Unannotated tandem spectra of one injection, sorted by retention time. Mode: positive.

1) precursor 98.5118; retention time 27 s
TOP: 87.0039
MID: 77.9987 / 90.9475 / 96.0091
LOW: 81.0333 / 82.0651

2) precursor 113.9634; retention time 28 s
TOP: 90.9475
HIGH: 86.0599 / 108.9580 / 113.9634
MID: 91.0572
LOW: 96.0440 / 97.0282 / 97.0759

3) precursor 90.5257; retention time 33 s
TOP: 79.0179
HIGH: 88.0230

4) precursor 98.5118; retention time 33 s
TOP: 87.0039
MID: 77.9987 / 90.9475 / 96.0091
LOW: 81.0335

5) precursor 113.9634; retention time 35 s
TOP: 86.0600 / 90.9475
HIGH: 108.9581 / 113.9635
MID: 91.0573

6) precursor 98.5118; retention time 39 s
TOP: 87.0039
MID: 77.9988 / 90.9475 / 96.0091

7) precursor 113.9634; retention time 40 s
TOP: 90.9475
HIGH: 86.0599 / 108.9580 / 113.9634
MID: 91.0572

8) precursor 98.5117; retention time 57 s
TOP: 87.0039
MID: 77.9987 / 90.9475 / 96.0091

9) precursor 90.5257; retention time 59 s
TOP: 79.0179
HIGH: 88.0230

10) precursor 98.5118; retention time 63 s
TOP: 87.0040
MID: 77.9988 / 90.9476 / 96.0091

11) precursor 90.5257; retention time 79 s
TOP: 79.0179
HIGH: 88.0231
LOW: 85.0182

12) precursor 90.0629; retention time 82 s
TOP: 79.0179 / 88.0231
HIGH: 87.0039
MID: 90.0630
LOW: 77.9988

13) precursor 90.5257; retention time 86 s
TOP: 79.0179
HIGH: 88.0231

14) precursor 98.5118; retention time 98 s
TOP: 87.0039
MID: 77.9987 / 90.9475 / 96.0091

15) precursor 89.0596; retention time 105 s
TOP: 87.0039
MID: 77.9986
LOW: 75.9449

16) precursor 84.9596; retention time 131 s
TOP: 84.9596
LOW: 75.9473

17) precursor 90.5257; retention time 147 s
TOP: 79.0178 / 88.0230
LOW: 81.9402

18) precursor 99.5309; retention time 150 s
TOP: 79.0180 / 81.0699 / 82.0285 / 82.0652 / 83.0125 / 88.0042

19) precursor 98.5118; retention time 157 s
TOP: 87.0040
MID: 77.9989 / 90.9476 / 96.0095
LOW: 90.8770

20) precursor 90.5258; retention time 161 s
TOP: 79.0179
HIGH: 88.0231

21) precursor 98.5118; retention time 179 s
TOP: 87.0039
MID: 90.9475 / 96.0091
LOW: 77.9987 / 81.0449

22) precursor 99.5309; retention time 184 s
TOP: 81.0699 / 82.0652 / 83.0854
HIGH: 79.0178 / 82.0286 / 88.0039 / 88.0228

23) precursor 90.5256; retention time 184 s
TOP: 79.0179
HIGH: 88.0231

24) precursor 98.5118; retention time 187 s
TOP: 87.0039
MID: 90.9474 / 96.0094
LOW: 81.0166

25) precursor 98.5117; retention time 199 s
TOP: 87.0039
HIGH: 90.9476
MID: 81.0700

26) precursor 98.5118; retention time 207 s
TOP: 87.0040
MID: 77.9989 / 90.9473

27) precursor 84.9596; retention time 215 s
TOP: 84.9597
MID: 85.0396 / 85.0760
LOW: 85.0285 / 85.0474

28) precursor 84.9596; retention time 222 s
TOP: 84.9597
MID: 85.0396 / 85.0761
LOW: 85.0284 / 85.0477

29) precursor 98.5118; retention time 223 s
TOP: 87.0040
MID: 81.0447 / 90.9473 / 96.0089

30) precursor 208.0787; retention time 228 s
TOP: 84.9597 / 208.0787
HIGH: 102.9701 / 143.9966
MID: 120.9807 / 125.9860
LOW: 149.0593 / 162.0074 / 166.0319 / 167.0126 / 193.0552

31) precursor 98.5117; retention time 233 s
TOP: 87.0040
MID: 77.9985 / 79.9920 / 81.0166 / 81.0448 / 90.9474 / 96.0090

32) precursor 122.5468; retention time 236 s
TOP: 79.0180
HIGH: 88.0231
LOW: 91.0542 / 95.0491

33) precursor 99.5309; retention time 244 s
TOP: 82.0287 / 88.0041 / 97.0095
HIGH: 81.0447 / 81.0699 / 82.0651 / 83.0132 / 83.0857

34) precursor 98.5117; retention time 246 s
TOP: 87.0040
HIGH: 90.9476
MID: 77.9989 / 81.0448 / 96.0090

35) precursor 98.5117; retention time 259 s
TOP: 87.0040
HIGH: 96.0092
MID: 77.9987 / 81.0448 / 90.9477
LOW: 79.9089

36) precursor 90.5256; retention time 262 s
TOP: 79.0180
HIGH: 88.0231

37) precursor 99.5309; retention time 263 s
TOP: 81.0447 / 82.0289 / 82.0652
HIGH: 81.0696 / 83.0127 / 83.0488 / 88.0045 / 97.0094

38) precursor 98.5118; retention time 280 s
TOP: 87.0040
MID: 77.9988 / 90.9475
LOW: 81.0448 / 96.0092

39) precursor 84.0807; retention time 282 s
TOP: 84.0444
HIGH: 84.0807
LOW: 84.5620

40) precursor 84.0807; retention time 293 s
TOP: 84.0808
MID: 79.9277

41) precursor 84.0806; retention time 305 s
TOP: 84.0443 / 84.0807
MID: 84.0556
LOW: 83.3007

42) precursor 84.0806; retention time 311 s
TOP: 84.0807
MID: 79.9482

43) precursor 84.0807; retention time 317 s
TOP: 84.0444 / 84.0807
MID: 84.0557

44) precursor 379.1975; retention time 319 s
TOP: 80.9478 / 343.2214
MID: 321.2391 / 338.2072 / 356.2187
LOW: 320.1968

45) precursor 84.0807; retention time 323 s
TOP: 84.0444 / 84.0807
MID: 84.0556

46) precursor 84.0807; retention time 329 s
TOP: 84.0443
HIGH: 84.0807
MID: 84.0556

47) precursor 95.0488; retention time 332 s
TOP: 95.0488
MID: 75.4689 / 79.2520

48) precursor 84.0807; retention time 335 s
TOP: 84.0808
MID: 75.5661

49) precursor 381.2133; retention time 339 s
TOP: 80.9478
HIGH: 345.2370
LOW: 323.2550 / 340.2233

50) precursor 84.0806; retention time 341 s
TOP: 84.0807
MID: 81.5175

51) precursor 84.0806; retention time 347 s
TOP: 84.0444 / 84.0808
MID: 84.0555

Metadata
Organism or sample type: Homo sapiens
Instrument: Q Exactive
Method: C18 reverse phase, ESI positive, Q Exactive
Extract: methanol-water (1:1)
Material: tooth powder
Clinical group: no disease reported
Dataset: phase2 1000 teeth
MassIVE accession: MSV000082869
